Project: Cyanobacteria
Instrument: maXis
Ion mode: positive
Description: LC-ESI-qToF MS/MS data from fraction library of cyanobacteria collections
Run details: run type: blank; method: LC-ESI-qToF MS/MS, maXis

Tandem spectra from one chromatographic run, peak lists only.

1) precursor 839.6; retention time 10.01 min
839.5  100
837.6  14
771.9  16
702.9  29
634.9  21
583.3  33
566.9  16
430.9  22
362.9  15
227.0  30

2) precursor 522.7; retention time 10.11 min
522.6  100
522.5  1
522.3  1
520.6  1
388.9  1
323.1  1
320.9  2
270.3  3
256.8  1
184.9  1

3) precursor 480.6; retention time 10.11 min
480.5  100
479.0  8
477.5  8
477.3  9
466.5  8
444.8  11
444.3  8
441.3  7
343.2  8
242.3  8

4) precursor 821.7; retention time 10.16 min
821.7  14
821.6  100
819.6  10
818.5  17
817.5  14
592.5  19
539.3  23
362.9  14
226.9  20
159.0  12

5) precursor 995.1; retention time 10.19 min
958.6  8
865.5  7
804.8  8
524.6  10
523.6  58
522.6  100
521.6  9
359.5  7
335.9  9
316.1  8

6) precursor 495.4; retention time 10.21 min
495.6  43
495.3  100
492.5  2
479.6  1
455.1  2
453.8  2
430.9  1
409.2  1
227.0  9
159.0  4

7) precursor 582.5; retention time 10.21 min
582.4  100
580.4  6
456.8  5
446.9  5
264.9  6
252.9  5
244.2  6
240.9  5
227.0  10
57.7  7

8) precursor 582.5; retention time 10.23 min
582.4  100
580.4  6
451.4  5
430.9  6
407.1  5
362.9  6
301.7  6
280.9  6
242.9  6
203.1  5

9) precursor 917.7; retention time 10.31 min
917.6  100
640.3  27
639.3  65
580.3  20
579.3  42
566.2  11
565.2  29
552.3  19
480.2  12
226.9  15

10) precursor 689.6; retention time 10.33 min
689.5  100
687.9  8
687.5  8
686.4  15
672.4  7
651.5  8
489.8  9
388.8  8
341.4  7
217.0  7

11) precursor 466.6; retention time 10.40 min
466.9  1
466.8  1
466.8  1
466.5  100
466.3  4
394.8  1
301.2  1
242.3  2
214.2  1
159.0  1

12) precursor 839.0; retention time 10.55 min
838.8  15
838.6  28
836.6  26
702.9  54
634.9  22
566.9  89
498.9  21
430.9  46
362.9  23
227.0  100
